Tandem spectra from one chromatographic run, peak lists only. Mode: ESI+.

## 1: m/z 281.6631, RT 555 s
```text
85.099;22
104.103;38
112.989;55
118.920;36
125.002;33
149.008;24
149.031;35
158.031;22
162.944;33
167.042;75
183.075;24
184.071;100
184.997;26
185.079;26
198.968;33
218.868;21
221.157;25
226.018;23
229.012;21
238.985;24
239.910;25
273.154;21
```

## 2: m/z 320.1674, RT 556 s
```text
85.100;100
93.067;54
111.119;60
124.998;70
149.134;65
158.039;60
184.075;49
191.069;58
192.894;63
198.944;56
199.151;56
251.875;58
265.125;54
278.912;58
282.165;67
285.955;49
289.099;47
290.814;74
291.057;88
291.166;58
309.157;74
316.018;65
```

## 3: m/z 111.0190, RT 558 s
```text
77.999;57
78.984;14
78.999;30
83.993;7
87.002;26
88.003;100
89.000;6
96.009;15
97.008;67
98.017;11
99.011;23
99.995;11
100.012;27
105.994;12
106.015;8
109.023;13
```

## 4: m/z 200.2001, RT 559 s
```text
98.972;5
111.037;5
116.985;7
126.967;3
133.994;5
134.960;19
140.000;9
144.925;8
145.960;4
155.102;9
157.970;20
158.980;9
159.936;7
159.976;5
160.946;6
175.982;22
177.978;9
182.194;7
200.202;100
```

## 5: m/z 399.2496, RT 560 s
```text
85.028;5
131.002;2
132.101;3
134.048;2
171.118;2
174.130;2
176.974;2
184.072;3
185.087;3
201.100;2
209.111;3
209.902;2
211.209;4
323.118;2
328.115;2
341.288;2
352.714;2
355.094;3
371.876;4
378.962;2
396.747;4
399.249;100
```

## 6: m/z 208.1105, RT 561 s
```text
79.053;3
84.959;4
111.982;3
115.065;4
119.081;7
122.102;3
125.986;8
137.163;6
143.956;3
146.974;4
149.055;5
158.105;4
161.128;3
162.086;5
166.959;4
171.093;22
172.093;5
173.134;4
180.079;4
184.989;8
199.110;12
208.111;100
```

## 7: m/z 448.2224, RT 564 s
```text
225.109;7
263.996;7
273.122;8
310.168;7
317.139;9
329.125;8
344.137;9
345.141;18
356.146;8
359.164;8
360.173;16
372.872;8
373.179;13
387.139;7
388.196;9
391.152;8
404.161;95
405.112;7
405.169;22
419.184;14
420.191;13
448.222;100
```

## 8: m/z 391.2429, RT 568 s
```text
88.039;5
107.083;10
119.084;5
135.079;8
154.991;6
161.030;9
162.951;13
167.059;5
180.961;8
184.072;99
185.077;10
234.153;6
235.184;6
240.101;6
242.104;5
264.264;7
360.275;7
369.293;8
371.262;14
371.765;6
389.313;6
391.244;100
```

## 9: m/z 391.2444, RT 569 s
```text
124.998;9
126.022;3
136.083;3
184.073;67
185.076;9
212.107;4
236.168;7
254.179;4
264.273;4
267.274;4
279.107;3
326.129;3
331.187;7
350.345;4
356.763;4
362.750;6
371.274;8
380.267;6
385.296;4
386.804;4
389.227;5
391.244;100
```

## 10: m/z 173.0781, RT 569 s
```text
90.902;7
97.062;7
124.990;12
131.936;14
140.957;11
143.954;11
153.031;13
153.973;19
162.048;11
173.077;100
```

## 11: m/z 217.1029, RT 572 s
```text
115.956;9
116.994;11
122.098;8
135.925;7
136.924;15
151.940;9
158.014;7
174.953;5
174.974;11
174.995;5
176.949;8
177.004;5
177.955;9
192.959;9
217.104;100
```

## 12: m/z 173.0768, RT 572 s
```text
86.093;16
126.963;10
131.930;12
133.929;21
149.939;15
149.960;13
164.915;6
167.965;10
173.077;100
```

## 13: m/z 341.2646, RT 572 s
```text
105.005;8
123.114;8
128.059;6
201.903;8
214.903;6
228.976;6
229.078;8
240.272;7
242.970;7
244.166;7
250.255;5
255.161;9
258.914;6
259.131;6
275.828;7
294.973;8
298.270;10
303.224;5
323.135;10
339.227;5
339.386;8
341.260;100
```

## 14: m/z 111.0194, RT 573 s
```text
77.998;19
78.999;100
79.996;34
83.996;12
87.004;50
88.002;37
89.001;17
90.008;28
91.008;21
92.005;19
96.007;35
96.054;13
97.010;64
99.013;41
100.010;22
101.011;20
104.021;27
106.013;47
109.021;26
111.021;21
```

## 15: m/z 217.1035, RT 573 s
```text
97.986;10
131.956;6
133.925;18
134.931;6
135.057;8
155.008;7
170.946;6
174.898;7
174.949;10
176.948;4
198.980;8
217.105;100
```

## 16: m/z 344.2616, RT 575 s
```text
101.040;6
107.965;5
184.071;7
185.152;4
221.060;5
225.045;5
238.031;4
240.269;24
241.272;10
253.040;4
255.214;10
275.022;5
281.221;5
285.204;5
296.239;9
300.249;4
301.760;6
322.245;5
327.232;6
331.216;4
336.697;4
344.261;100
```

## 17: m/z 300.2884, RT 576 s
```text
157.001;5
177.070;7
184.066;7
184.890;9
198.901;5
214.097;7
220.969;8
225.099;7
226.079;6
229.925;7
248.933;6
254.106;5
255.993;6
256.181;5
258.818;5
266.970;6
267.061;7
270.873;6
271.236;5
282.283;26
283.263;5
300.292;100
```

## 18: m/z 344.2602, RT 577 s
```text
74.930;12
81.070;14
119.083;15
161.120;11
184.073;18
205.975;16
240.269;40
241.262;11
255.215;11
260.860;14
264.265;11
276.944;10
281.170;12
283.255;12
298.261;10
298.972;14
299.256;16
304.684;15
320.975;13
327.205;12
342.262;12
344.262;100
```

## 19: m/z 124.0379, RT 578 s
```text
78.034;1
80.048;1
96.041;2
102.951;1
113.960;3
115.962;1
116.975;1
124.038;100
```

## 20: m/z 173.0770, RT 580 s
```text
109.099;9
111.003;4
129.976;12
130.059;9
131.928;7
149.936;6
149.962;22
150.906;12
154.963;13
157.976;9
165.983;15
173.077;100
```

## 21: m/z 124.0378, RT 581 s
```text
82.973;1
90.946;1
102.954;2
102.972;1
106.026;1
113.962;4
115.962;2
116.975;2
117.958;1
119.893;2
124.038;100
```

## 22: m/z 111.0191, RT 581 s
```text
78.000;13
78.999;50
83.996;23
87.003;43
88.003;100
90.009;22
96.009;61
97.007;96
97.975;16
99.014;26
100.014;29
101.009;29
111.017;11
```

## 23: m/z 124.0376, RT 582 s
```text
80.046;5
82.021;2
99.948;2
106.061;2
112.949;1
113.129;2
113.965;3
114.931;2
115.961;2
116.969;1
124.038;100
```

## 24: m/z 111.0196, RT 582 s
```text
78.997;38
79.998;17
82.999;19
83.999;16
87.003;62
88.004;100
88.997;27
91.990;11
91.998;18
93.002;13
96.009;34
96.994;18
97.008;70
98.006;44
100.011;41
106.007;15
107.008;15
109.020;17
```

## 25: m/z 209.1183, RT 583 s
```text
82.072;4
91.049;4
95.084;5
112.992;8
119.088;3
131.001;16
131.076;3
149.009;3
150.020;3
150.069;7
163.093;5
165.091;4
167.017;6
168.078;5
172.101;13
181.100;10
183.084;4
184.931;3
185.029;3
185.126;4
201.079;4
209.120;100
```

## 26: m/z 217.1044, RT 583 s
```text
83.087;10
98.984;12
115.962;10
124.122;9
131.071;8
133.928;32
143.087;10
146.993;12
149.016;15
153.932;12
170.984;8
171.073;14
173.095;8
176.952;12
176.972;12
177.011;8
181.017;11
181.080;12
192.006;6
217.105;100
```

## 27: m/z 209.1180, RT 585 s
```text
84.959;5
100.992;5
105.069;4
109.100;10
119.082;5
131.000;40
132.004;6
138.131;4
147.116;5
149.014;18
149.059;8
150.063;8
153.028;4
165.087;6
167.970;5
168.079;8
172.100;6
178.113;6
181.089;8
181.106;11
203.176;7
209.119;100
```

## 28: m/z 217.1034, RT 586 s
```text
87.052;8
91.052;9
107.084;6
109.070;11
117.067;8
133.928;13
135.114;5
135.915;5
149.010;8
167.985;8
171.078;10
176.977;6
180.847;9
181.869;6
182.998;6
192.972;4
197.118;19
199.154;5
206.124;5
211.023;6
212.993;8
217.104;100
```

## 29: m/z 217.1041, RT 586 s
```text
93.071;4
97.096;4
117.069;5
133.927;6
135.925;5
140.003;5
143.970;6
149.010;8
150.982;5
151.940;4
153.135;9
155.054;4
176.954;13
176.983;11
197.109;17
198.911;7
206.127;8
206.870;6
210.878;8
217.102;100
```

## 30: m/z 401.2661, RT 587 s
```text
85.027;2
121.028;1
133.061;1
142.032;1
171.110;1
184.070;3
188.106;1
202.121;1
216.137;1
228.144;2
270.842;1
311.234;1
371.092;1
373.192;1
385.271;1
389.256;4
389.756;1
398.759;10
399.174;1
399.263;4
399.307;4
401.265;100
```

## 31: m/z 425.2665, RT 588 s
```text
82.981;8
85.027;22
144.094;9
162.947;9
163.103;8
184.074;19
208.022;14
214.926;9
317.811;11
343.169;8
343.209;9
361.245;11
367.124;10
377.273;14
378.025;11
390.669;9
398.258;21
398.773;13
418.122;9
423.213;10
423.255;12
425.264;100
```

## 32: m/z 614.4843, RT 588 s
```text
89.060;8
133.085;19
135.089;4
155.014;4
177.110;6
234.958;3
248.023;3
312.152;4
327.188;3
371.230;4
400.711;4
415.227;4
415.262;10
417.211;4
422.244;4
424.733;4
504.343;4
507.363;5
531.382;4
598.356;4
612.375;10
614.483;100
```

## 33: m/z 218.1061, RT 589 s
```text
75.044;93
97.101;68
122.108;58
140.981;61
141.071;47
146.977;58
154.964;58
157.002;69
158.999;52
161.012;48
164.987;100
165.982;81
167.055;48
168.066;69
169.046;56
170.058;47
180.085;48
185.119;53
196.037;60
201.164;52
203.175;69
218.107;82
```

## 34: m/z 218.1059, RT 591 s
```text
100.985;9
102.950;9
105.043;9
112.990;30
119.082;9
131.003;65
133.102;9
149.010;22
151.957;9
154.002;10
169.069;8
171.088;10
176.058;10
176.995;15
190.004;8
191.014;9
197.068;10
197.097;8
197.120;100
205.006;13
206.124;45
207.035;13
```

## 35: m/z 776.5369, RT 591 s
```text
184.072;7
398.258;12
398.760;7
401.266;100
402.267;14
407.242;4
587.400;6
587.898;6
```

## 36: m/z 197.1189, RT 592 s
```text
81.069;16
83.087;11
91.054;6
93.071;11
94.072;10
95.084;25
97.098;10
100.990;6
105.068;6
107.088;14
112.989;19
131.000;100
133.100;10
144.962;10
149.010;46
150.135;6
154.974;11
155.975;13
161.135;7
171.970;6
179.141;7
197.120;90
```

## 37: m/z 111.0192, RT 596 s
```text
77.997;7
78.999;52
79.017;11
79.992;15
83.996;18
84.992;16
87.005;59
88.002;79
89.007;11
89.976;7
91.008;53
97.008;100
97.949;15
98.003;40
99.012;60
100.012;49
101.013;12
106.014;28
109.019;76
```

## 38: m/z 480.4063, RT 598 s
```text
81.068;10
85.029;11
97.101;6
133.084;6
154.944;6
216.906;5
263.114;6
285.172;6
312.044;5
321.201;5
334.991;6
347.200;6
351.705;6
353.180;6
369.119;5
418.421;5
426.312;7
440.260;6
465.376;8
475.239;5
477.787;7
480.405;100
```

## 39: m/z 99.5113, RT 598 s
```text
84.000;49
88.001;80
88.998;11
97.008;100
```

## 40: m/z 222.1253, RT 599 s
```text
80.945;16
91.055;5
95.084;8
109.059;5
112.989;9
117.068;7
129.065;6
131.002;16
143.086;7
149.010;14
164.115;6
167.023;13
171.107;8
173.031;6
173.123;5
175.142;6
177.958;8
185.086;10
198.970;8
201.015;6
205.195;8
222.125;100
```

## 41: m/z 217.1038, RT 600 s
```text
98.976;5
133.925;6
135.930;6
137.096;6
151.940;5
152.939;5
174.958;7
175.962;4
200.136;6
200.199;4
213.873;6
217.105;100
```

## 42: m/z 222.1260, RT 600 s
```text
96.049;6
105.069;5
106.071;5
110.056;5
119.049;7
119.086;15
121.068;6
128.060;5
131.001;33
134.997;6
149.015;8
159.119;7
163.071;5
167.020;6
169.906;6
171.028;5
173.089;5
180.098;6
195.050;5
200.943;5
213.120;6
222.125;100
```

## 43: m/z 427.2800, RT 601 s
```text
75.023;4
85.027;7
132.053;3
144.110;3
144.866;4
147.120;3
177.085;3
182.019;3
182.996;3
186.116;3
219.075;3
240.272;3
278.201;5
286.117;3
384.042;3
384.224;3
420.910;3
424.780;10
425.249;7
425.283;4
425.355;8
427.279;100
```

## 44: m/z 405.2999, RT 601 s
```text
119.081;9
131.085;14
136.118;9
177.136;15
182.972;9
184.068;18
201.159;16
212.171;9
215.176;19
269.817;9
289.879;11
294.943;9
313.251;15
337.147;12
341.249;10
343.193;17
345.264;12
384.274;10
402.213;9
403.236;11
403.719;11
405.299;100
```

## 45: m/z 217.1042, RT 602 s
```text
114.950;7
120.963;6
133.925;4
134.070;6
135.927;13
174.950;4
176.948;8
177.949;6
195.986;4
200.125;6
201.084;8
202.149;7
204.139;7
207.967;12
217.103;100
```

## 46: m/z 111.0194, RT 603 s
```text
77.997;18
78.996;28
87.003;20
88.005;100
96.008;12
97.011;74
99.013;10
100.012;59
100.991;13
106.012;15
109.018;25
```

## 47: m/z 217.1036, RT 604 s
```text
91.053;3
133.929;14
134.929;7
135.915;5
140.990;5
151.939;3
174.022;3
174.954;5
176.959;5
176.972;8
192.971;6
194.958;8
217.104;100
```

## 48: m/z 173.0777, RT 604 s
```text
98.957;6
128.141;8
130.055;3
131.930;4
132.887;6
142.919;6
163.970;12
173.077;100
```

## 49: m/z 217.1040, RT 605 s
```text
92.900;6
119.060;6
128.969;5
133.929;11
139.998;9
140.994;10
162.968;9
164.990;9
210.984;9
217.105;100
```

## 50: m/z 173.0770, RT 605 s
```text
77.038;9
113.940;8
119.951;8
125.965;9
130.941;8
131.930;6
133.931;16
151.938;10
151.970;8
154.945;5
173.078;100
```

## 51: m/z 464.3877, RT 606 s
```text
85.024;5
86.095;12
124.999;30
130.040;6
184.072;23
207.031;7
223.062;19
225.042;8
225.066;5
280.946;6
297.082;7
299.066;6
337.208;6
340.296;6
350.118;5
371.093;6
396.897;6
399.246;7
403.851;7
420.845;5
461.174;5
464.388;100
```

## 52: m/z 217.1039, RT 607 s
```text
133.929;21
140.002;4
151.944;5
174.898;9
174.955;11
176.971;5
177.007;7
199.049;6
213.966;6
217.104;100
```

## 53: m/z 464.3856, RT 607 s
```text
124.996;11
126.895;7
136.932;6
183.042;6
184.073;43
209.032;5
217.108;5
223.062;5
225.044;7
230.077;5
287.050;5
321.123;5
333.018;6
335.004;7
339.281;6
345.200;7
356.910;6
375.022;7
376.876;5
447.296;6
462.384;6
464.383;100
```

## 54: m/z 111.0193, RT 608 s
```text
77.997;8
79.001;20
83.997;19
86.941;8
87.004;34
88.004;100
88.050;4
88.999;17
91.127;9
96.006;7
97.008;99
98.003;13
99.011;14
99.995;9
100.012;38
106.014;20
107.010;8
109.017;40
109.078;10
111.020;7
```

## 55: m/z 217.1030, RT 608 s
```text
80.941;5
121.098;4
133.018;5
133.929;6
133.970;6
135.925;10
149.966;7
151.963;6
158.963;6
165.961;4
174.952;12
174.992;4
177.012;5
184.988;6
186.101;6
204.831;6
206.122;7
217.101;100
```

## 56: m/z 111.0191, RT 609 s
```text
77.996;20
78.997;23
82.995;18
83.993;12
84.994;12
87.003;75
88.003;100
91.005;16
93.999;22
96.011;34
97.011;67
98.000;55
99.012;32
100.012;98
100.032;15
100.101;18
101.009;49
107.988;10
109.018;87
109.047;18
```

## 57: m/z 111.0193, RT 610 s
```text
77.999;17
78.999;59
82.996;10
83.996;12
86.999;17
88.003;100
89.001;54
89.041;9
91.007;41
92.002;15
92.053;8
97.010;51
97.996;24
98.941;21
99.011;17
99.913;9
100.015;62
105.093;17
109.017;22
```

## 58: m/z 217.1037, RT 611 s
```text
74.928;7
111.113;8
133.931;6
135.924;6
143.090;9
149.084;5
174.023;14
174.963;7
192.998;7
204.011;9
217.102;100
```

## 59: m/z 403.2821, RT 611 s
```text
85.027;7
95.084;7
125.095;9
134.085;8
140.003;8
142.177;7
166.060;7
210.124;14
287.094;7
303.154;8
313.736;7
345.200;11
371.263;11
372.253;8
380.742;12
381.758;8
390.244;7
400.772;31
401.280;13
401.328;11
401.353;10
403.283;100
```

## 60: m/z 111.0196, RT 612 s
```text
78.985;16
78.999;16
79.995;20
83.997;16
87.001;8
88.003;100
91.003;12
92.998;5
97.009;45
98.006;24
100.014;72
102.955;10
106.019;26
109.018;11
```

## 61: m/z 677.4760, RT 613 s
```text
89.059;3
132.104;2
133.062;2
184.072;58
185.028;2
185.076;5
203.022;3
227.050;3
349.223;3
369.120;2
377.228;3
403.279;3
420.773;3
474.261;3
478.406;3
577.516;4
579.662;4
615.326;3
631.293;3
652.129;3
674.516;4
677.480;100
```

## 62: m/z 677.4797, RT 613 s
```text
74.975;6
124.998;6
133.063;4
133.080;6
141.140;4
166.062;4
183.899;4
184.073;86
185.081;9
257.815;4
259.132;5
339.982;5
376.954;3
475.386;9
523.112;3
527.249;6
565.263;4
638.076;4
667.735;4
674.529;9
675.401;4
677.479;100
```

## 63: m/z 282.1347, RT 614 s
```text
96.085;7
114.088;7
167.008;8
174.887;9
195.121;8
200.090;12
221.987;7
222.113;19
224.096;8
231.092;9
235.812;15
236.070;8
241.120;34
242.132;17
243.126;12
252.126;100
253.137;13
259.146;21
265.139;7
266.265;8
267.223;12
282.136;36
```

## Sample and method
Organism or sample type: Mus musculus
Acquired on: Bruker impact HD (Q-TOF)
Study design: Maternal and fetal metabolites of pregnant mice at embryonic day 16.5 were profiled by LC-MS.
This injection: time: embryonic day 16.5
Project: Maternal and fetal metabolites GF/SPF E16.5 (mouse)
